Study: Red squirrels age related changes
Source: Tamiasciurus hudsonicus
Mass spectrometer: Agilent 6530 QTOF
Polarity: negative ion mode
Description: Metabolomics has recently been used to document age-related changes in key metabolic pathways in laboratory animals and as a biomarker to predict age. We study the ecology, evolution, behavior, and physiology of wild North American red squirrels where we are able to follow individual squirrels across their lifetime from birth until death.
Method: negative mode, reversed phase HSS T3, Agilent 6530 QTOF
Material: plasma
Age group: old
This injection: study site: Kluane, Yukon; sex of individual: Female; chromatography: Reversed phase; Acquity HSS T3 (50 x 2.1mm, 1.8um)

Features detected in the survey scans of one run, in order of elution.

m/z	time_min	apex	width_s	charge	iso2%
599.321	24.68	1.7e3	5	-	-
916.611	24.68	1.7e3	4	-	-
860.546	24.68	1.6e3	5	-	-
727.546	24.68	1.5e3	6	-	-
849.567	24.68	1.5e3	6	-	-
403.166	24.68	1.5e3	5	-	-
796.545	24.68	1.4e3	6	-	-
531.274	24.68	1.4e3	4	-	-
702.512	24.68	1.4e3	5	-	-
972.715	24.68	1.4e3	6	-	-
480.310	24.68	1.3e3	6	-	-
976.736	24.68	1.3e3	3	1	75
759.549	24.68	1.3e3	4	-	-
486.277	24.69	8.1e3	4	1	-
929.705	24.69	7.7e3	5	1	-
192.929	24.69	6.4e3	4	-	-
736.524	24.69	5.6e3	5	1	-
255.232	24.69	4.7e3	4	-	-
621.306	24.69	4.4e3	4	1	-
789.547	24.69	4.1e3	3	-	-
571.291	24.69	3.9e3	5	1	-
845.557	24.69	3.9e3	7	-	-
771.530	24.69	3.4e3	5	-	-
447.253	24.69	3.0e3	6	1	-
674.514	24.69	2.9e3	4	1	-
920.569	24.69	2.6e3	6	-	-
339.202	24.69	2.4e3	5	-	-
958.733	24.69	2.3e3	5	1	-
800.555	24.69	2.1e3	3	-	-
431.191	24.69	2.0e3	4	-	-
953.713	24.69	1.8e3	5	1	-
849.578	24.69	1.6e3	6	-	-
619.292	24.69	1.5e3	5	-	-
705.552	24.69	1.4e3	6	-	-
719.542	24.69	1.4e3	5	-	-
281.250	24.69	1.3e3	5	-	-
483.274	24.70	7.7e3	5	1	-
710.515	24.70	6.6e3	4	1	-
119.036	24.70	5.5e3	8	-	-
945.700	24.70	4.2e3	5	1	70
730.537	24.70	3.4e3	5	-	-
351.251	24.70	2.8e3	5	1	-
323.220	24.70	2.8e3	5	-	-
912.461	24.70	2.7e3	3	-	-
543.282	24.70	2.4e3	5	1	-
751.539	24.70	2.2e3	6	-	-
914.495	24.70	2.1e3	2	-	-
136.894	24.70	2.1e3	5	-	-
293.178	24.70	2.0e3	6	-	-
919.663	24.70	1.9e3	4	-	-
797.539	24.70	1.8e3	6	-	-
377.270	24.70	1.5e3	5	-	-
875.539	24.70	1.4e3	6	-	-
824.562	24.70	1.3e3	6	-	-
876.530	24.70	1.3e3	5	-	-
597.309	24.70	1.3e3	5	-	-
134.892	24.71	4.0e3	6	-	-
760.532	24.71	3.8e3	5	1	-
712.525	24.71	3.1e3	4	1	-
921.677	24.71	2.5e3	5	-	-
507.274	24.71	2.2e3	6	1	-
971.712	24.71	2.1e3	6	-	-
935.749	24.71	1.9e3	5	1	-
590.446	24.71	1.9e3	7	-	-
391.288	24.71	1.8e3	7	-	-
530.277	24.71	1.6e3	7	-	-
724.856	24.71	1.6e3	4	-	-
180.900	24.71	1.5e3	6	-	-
923.690	24.71	1.5e3	4	-	-
973.720	24.71	1.5e3	5	-	-
362.238	24.71	1.5e3	5	-	-
877.567	24.71	1.4e3	4	-	-
868.571	24.71	1.4e3	5	-	-
718.540	24.71	1.3e3	6	-	-
870.452	24.72	5.3e3	4	1	59
179.055	24.72	3.9e3	6	-	-
836.558	24.72	3.5e3	5	1	32
562.297	24.72	3.3e3	5	-	-
591.459	24.72	2.5e3	4	-	-
478.296	24.72	2.3e3	7	-	-
906.598	24.72	2.3e3	5	1	-
221.947	24.72	2.0e3	7	-	-
566.252	24.72	1.8e3	6	-	-
307.195	24.72	1.5e3	4	-	-
860.418	24.72	1.5e3	2	-	-
142.929	24.72	1.4e3	7	-	-
690.509	24.73	3.5e3	2	-	-
504.254	24.73	3.1e3	6	1	42
512.283	24.73	2.9e3	6	1	-
128.950	24.73	2.9e3	4	-	-
691.524	24.73	2.6e3	2	-	-
518.289	24.73	2.3e3	6	-	-
633.475	24.73	2.2e3	3	1	-
488.284	24.73	2.2e3	6	-	-
552.268	24.73	1.8e3	5	-	-
685.558	24.73	1.7e3	4	-	-
648.533	24.73	1.6e3	5	1	-
118.925	24.73	1.9e3	10	-	-
612.558	24.73	1.5e3	3	-	-
618.524	24.74	5.7e3	4	1	46
658.563	24.74	5.7e3	4	1	-
134.865	24.74	3.0e3	11	-	-
846.552	24.75	6.5e3	5	1	19
786.560	24.76	2.0e3	6	-	-
226.978	24.76	1.3e3	32	-	-
159.946	24.77	1.6e3	8	-	-
874.537	24.78	1.5e3	5	-	-
884.563	24.78	8.5e3	5	-	-
806.550	24.78	7.9e3	4	1	45
952.551	24.78	1.5e3	5	1	-
626.538	24.78	1.3e3	5	-	-
796.516	24.80	1.3e3	3	1	-
857.581	24.81	2.0e3	6	-	-
218.954	24.81	1.8e3	8	-	-
159.949	24.81	1.7e3	5	-	-
922.580	24.82	5.7e3	5	1	19
174.955	24.82	3.8e3	23	-	-
586.498	24.82	3.4e3	4	1	41
163.898	24.82	1.6e3	6	-	-
964.543	24.82	1.5e3	4	-	-
171.947	24.82	1.3e3	7	-	-
844.564	24.83	4.6e3	8	-	-
820.555	24.83	2.7e3	4	1	-
880.585	24.83	1.9e3	4	1	-
831.586	24.83	1.6e3	4	-	-
362.947	24.83	1.3e3	5	-	-
203.972	24.83	1.3e3	6	-	-
136.894	24.83	1.3e3	5	-	-
801.612	24.85	4.4e3	4	-	-
874.564	24.86	1.6e3	5	-	-
793.549	24.87	1.8e3	5	-	-
896.462	24.87	1.3e3	3	1	55
769.553	24.87	1.3e3	5	-	-
788.580	24.88	7.2e3	6	1	-
778.545	24.88	3.1e3	4	-	-
752.534	24.88	1.4e3	5	-	-
780.554	24.89	1.6e3	5	-	-
248.964	24.89	2.0e3	5	-	-
515.290	24.91	3.4e3	5	1	47
686.514	24.91	1.3e3	5	1	-
754.541	24.92	3.1e3	5	1	-
727.540	24.92	2.1e3	7	-	-
496.286	24.93	6.5e3	5	-	-
797.550	24.93	4.1e3	8	1	-
890.524	24.93	2.4e3	8	1	29
784.516	24.93	1.5e3	5	1	-
837.643	24.93	1.3e3	3	-	-
435.346	24.94	7.3e3	4	1	-
497.296	24.94	2.9e3	3	1	-
816.584	24.94	1.8e3	6	1	-
540.312	24.94	1.7e3	4	-	-
863.556	24.94	1.5e3	7	-	-
736.529	24.96	6.7e3	5	1	-
940.549	24.96	2.0e3	5	1	27
163.897	24.96	2.0e3	7	-	-
777.608	24.96	1.5e3	3	-	-
171.946	24.96	1.3e3	6	-	-
159.947	24.97	1.5e3	8	-	-
778.573	24.97	1.3e3	3	-	-
173.927	24.98	7.9e3	20	-	-
129.936	24.98	6.8e3	20	-	-
868.563	24.99	6.5e3	4	1	56
906.585	24.99	2.0e3	4	1	20
802.566	24.99	1.4e3	9	-	-
684.576	24.99	1.4e3	6	1	-
946.580	24.99	7.2e3	4	1	23
231.931	24.99	2.2e3	7	-	-
134.865	24.99	1.7e3	12	-	-
362.946	24.99	1.4e3	6	-	-
858.530	25.00	2.6e3	5	1	-
339.200	25.00	1.7e3	10	1	-
203.972	25.00	1.6e3	7	-	-
119.909	25.00	1.4e3	7	-	-
842.593	25.01	3.9e3	6	1	-
789.607	25.01	3.3e3	4	-	-
818.578	25.01	2.5e3	5	1	-
174.955	25.02	4.0e3	9	-	-
791.788	25.02	1.7e3	5	-	-
898.580	25.03	8.3e3	4	1	17
672.578	25.03	6.1e3	9	1	-
147.927	25.03	1.6e3	10	-	-
833.584	25.04	5.3e3	5	-	-
701.544	25.04	1.6e3	5	-	-
649.461	25.04	1.5e3	5	1	45
712.529	25.04	5.8e3	4	1	-
754.543	25.04	2.3e3	5	-	-
659.491	25.05	3.8e3	4	1	16
922.581	25.06	2.7e3	5	1	25
903.598	25.06	1.9e3	5	1	-
778.541	25.06	1.9e3	3	1	-
810.536	25.06	1.4e3	5	-	-
940.536	25.07	1.4e3	4	-	-
951.834	25.09	4.3e3	5	1	28
941.806	25.09	1.7e3	4	1	58
738.539	25.11	5.2e3	6	1	-
834.545	25.11	1.8e3	8	-	-
626.572	25.11	1.4e3	4	1	-
752.628	25.11	1.3e3	6	-	-
762.544	25.13	7.0e3	5	1	24
763.544	25.14	3.8e3	6	1	-
816.555	25.14	2.8e3	6	1	-
642.568	25.14	2.6e3	4	1	-
776.557	25.14	1.8e3	16	1	43
714.540	25.18	4.9e3	5	1	-
842.469	25.18	2.9e3	4	1	-
883.536	25.19	2.0e3	4	1	-
834.574	25.19	1.5e3	4	-	-
774.544	25.20	5.3e3	5	1	-
916.542	25.20	2.7e3	21	1	29
780.557	25.20	2.1e3	5	1	25
134.890	25.20	1.7e3	8	-	-
810.530	25.21	4.0e3	5	1	-
836.579	25.21	1.6e3	5	1	47
794.563	25.22	2.6e3	7	1	16
844.572	25.23	1.6e3	3	-	-
966.564	25.24	2.4e3	11	1	33
883.542	25.24	2.0e3	14	-	-
670.567	25.24	1.8e3	5	1	-
870.581	25.24	1.7e3	8	1	64
192.928	25.24	1.6e3	30	-	-
960.549	25.24	1.4e3	8	1	-
888.562	25.24	3.0e3	14	1	-
764.578	25.24	2.6e3	5	1	-
890.547	25.24	1.4e3	12	-	-
860.542	25.24	1.3e3	5	-	-
792.556	25.25	7.6e3	5	1	-
738.543	25.25	7.5e3	5	1	17
948.592	25.25	1.7e3	4	1	-
171.943	25.25	1.5e3	22	-	-
788.581	25.26	1.5e3	6	1	-
709.505	25.27	2.0e3	4	1	-
756.553	25.27	1.6e3	6	1	-
699.478	25.27	1.4e3	4	-	-
159.950	25.28	1.9e3	5	-	-
812.578	25.28	1.7e3	5	1	-
844.598	25.28	1.6e3	4	-	-
700.529	25.29	7.2e3	4	1	15
802.589	25.29	2.9e3	6	1	-
828.576	25.29	1.6e3	12	1	-
886.576	25.29	6.4e3	7	1	-
808.564	25.29	4.9e3	6	1	55
730.539	25.29	4.7e3	4	1	11
770.568	25.29	3.4e3	5	1	14
132.939	25.29	1.6e3	6	-	-
714.544	25.30	8.5e3	4	1	16
954.564	25.30	1.6e3	7	1	-
876.548	25.31	1.4e3	10	1	-
102.954	25.32	1.3e3	6	-	-
203.972	25.33	2.3e3	17	1	-
362.946	25.34	3.0e3	8	-	-
804.578	25.34	2.3e3	11	-	-
814.596	25.34	1.7e3	6	1	-
119.908	25.35	5.7e3	6	1	40
231.931	25.35	3.0e3	30	-	-
348.951	25.35	1.5e3	11	-	-
165.895	25.36	3.1e3	5	-	-
859.559	25.36	2.7e3	2	-	-
794.541	25.36	2.6e3	4	1	-
597.305	25.36	1.9e3	32	-	-
842.536	25.37	4.5e3	4	1	-
698.595	25.37	3.0e3	6	1	-
844.587	25.37	2.0e3	3	-	-
688.566	25.37	2.0e3	5	1	51
153.868	25.37	1.9e3	5	-	-
868.605	25.37	1.6e3	6	-	-
381.373	25.37	1.3e3	5	-	-
992.580	25.39	2.6e3	15	1	28
780.565	25.40	2.2e3	6	1	-
914.567	25.40	2.2e3	15	1	-
509.290	25.40	2.0e3	11	1	14
675.476	25.41	2.3e3	5	1	50
159.946	25.41	1.8e3	23	-	-
102.945	25.41	1.6e3	5	-	-
685.506	25.42	3.5e3	4	1	-
715.572	25.42	3.2e3	4	-	-
147.927	25.42	2.1e3	8	-	-
716.558	25.42	1.7e3	4	-	-
795.585	25.42	1.3e3	5	-	-
859.589	25.43	5.5e3	5	-	-
942.555	25.43	2.9e3	12	1	-
871.613	25.43	2.6e3	4	-	-
957.736	25.43	1.6e3	6	1	22
986.561	25.43	1.4e3	11	1	-
103.937	25.43	1.4e3	6	-	-
702.544	25.44	8.0e3	4	1	12
115.956	25.44	1.4e3	31	-	-
636.558	25.44	5.7e3	5	1	12
134.864	25.45	1.5e3	4	-	-
838.596	25.46	4.4e3	6	1	-
871.603	25.46	2.6e3	4	1	29
870.582	25.46	1.8e3	6	-	-
948.594	25.47	3.1e3	5	1	19
626.528	25.47	2.8e3	5	1	39
661.505	25.48	7.0e3	6	1	17
845.611	25.48	2.0e3	5	-	-
818.534	25.50	7.4e3	4	1	-
820.554	25.51	1.7e3	6	-	-
612.557	25.52	2.4e3	5	1	-
602.527	25.52	2.1e3	5	1	42
886.541	25.52	2.0e3	8	-	-
850.477	25.52	1.7e3	5	1	-
868.608	25.53	4.0e3	5	1	31
173.926	25.54	6.8e3	4	-	-
874.579	25.54	4.1e3	5	1	-
864.607	25.54	3.7e3	5	1	20
804.597	25.54	1.5e3	5	1	-
797.566	25.54	1.4e3	9	1	-
859.550	25.55	3.4e3	4	-	-
796.558	25.56	3.0e3	9	-	-
339.200	25.56	2.8e3	31	-	-
814.598	25.56	2.4e3	6	1	-
876.490	25.56	1.3e3	4	-	-
155.866	25.58	1.7e3	11	-	-
676.565	25.58	1.7e3	6	1	49
164.921	25.58	1.3e3	6	-	-
153.868	25.59	2.8e3	11	-	-
826.474	25.59	2.5e3	5	1	-
836.611	25.59	1.9e3	2	-	-
912.590	25.59	4.2e3	7	1	-
862.532	25.59	2.9e3	5	1	-
784.507	25.59	2.4e3	5	1	47
883.584	25.59	1.7e3	6	-	-
740.533	25.59	1.7e3	6	1	-
756.552	25.60	2.0e3	6	1	27
226.978	25.60	1.4e3	115	-	-
930.534	25.61	1.5e3	8	1	-
902.563	25.61	1.5e3	4	1	-
980.576	25.61	1.3e3	3	1	-
644.540	25.62	1.7e3	5	1	-
846.591	25.63	5.1e3	3	1	-
121.905	25.63	2.0e3	15	-	-
884.599	25.63	1.7e3	7	-	-
654.566	25.63	1.4e3	5	1	-
836.584	25.63	1.4e3	4	-	-
173.929	25.64	8.1e3	12	-	-
165.895	25.64	2.8e3	14	-	-
163.897	25.64	8.6e3	13	-	-
173.957	25.64	4.6e3	8	-	-
348.954	25.64	1.9e3	3	-	-
207.925	25.64	1.3e3	4	-	-
710.502	25.65	1.8e3	4	1	28
898.579	25.65	1.6e3	5	-	-
614.529	25.66	7.1e3	5	1	41
908.600	25.66	3.9e3	4	1	21
624.557	25.67	8.6e3	5	1	11
820.549	25.68	5.9e3	5	1	-
829.638	25.69	1.6e3	15	-	-
962.564	25.69	1.4e3	17	-	-
147.927	25.70	1.9e3	6	-	-
904.542	25.70	1.5e3	13	-	-
788.556	25.71	1.4e3	4	1	38
852.486	25.72	3.1e3	6	1	30
918.553	25.73	4.4e3	11	1	31
714.543	25.73	2.2e3	4	1	-
812.549	25.74	1.9e3	5	1	20
884.590	25.74	1.4e3	5	-	-
871.467	25.74	1.3e3	5	1	59
859.538	25.74	4.3e3	17	1	-
742.545	25.74	1.4e3	6	-	-
844.488	25.75	2.2e3	5	1	-
794.569	25.75	2.2e3	6	1	-
716.533	25.75	1.6e3	6	1	24
885.567	25.76	2.1e3	19	-	-
847.466	25.77	4.2e3	4	1	53
887.567	25.77	2.3e3	53	-	-
131.047	25.80	1.7e3	36	-	-
884.596	25.81	2.1e3	8	-	-
864.535	25.81	2.0e3	6	1	-
786.520	25.81	2.0e3	6	1	49
845.630	25.82	2.0e3	6	-	-
892.567	25.82	1.3e3	10	-	-
968.581	25.84	3.2e3	9	1	25
701.493	25.84	1.6e3	11	-	-
866.623	25.84	1.3e3	4	1	-
890.566	25.84	2.9e3	10	1	-
923.649	25.84	2.2e3	5	1	27
847.611	25.84	1.4e3	3	-	-
173.958	25.85	4.2e3	18	-	-
924.638	25.85	1.4e3	6	1	-
171.945	25.85	1.3e3	23	-	-
203.972	25.86	1.9e3	25	-	-
883.530	25.86	1.4e3	7	-	-
958.552	25.86	1.3e3	9	1	-
778.576	25.87	4.9e3	6	1	21
830.593	25.88	2.1e3	27	1	-
820.563	25.89	1.3e3	11	1	-
348.954	25.89	1.6e3	11	-	-
159.948	25.89	1.5e3	12	-	-
842.628	25.90	1.5e3	7	1	-
804.598	25.91	1.4e3	6	-	-
395.389	25.92	5.9e3	5	1	-
568.345	25.92	2.3e3	5	1	-
770.570	25.92	2.1e3	17	-	-
817.639	25.93	4.5e3	8	1	16
776.560	25.93	2.9e3	6	1	-
102.944	25.93	2.3e3	13	-	-
754.573	25.93	1.9e3	7	1	21
164.922	25.94	1.7e3	4	-	-
885.590	25.94	1.5e3	6	-	-
627.477	25.95	6.0e3	5	1	39
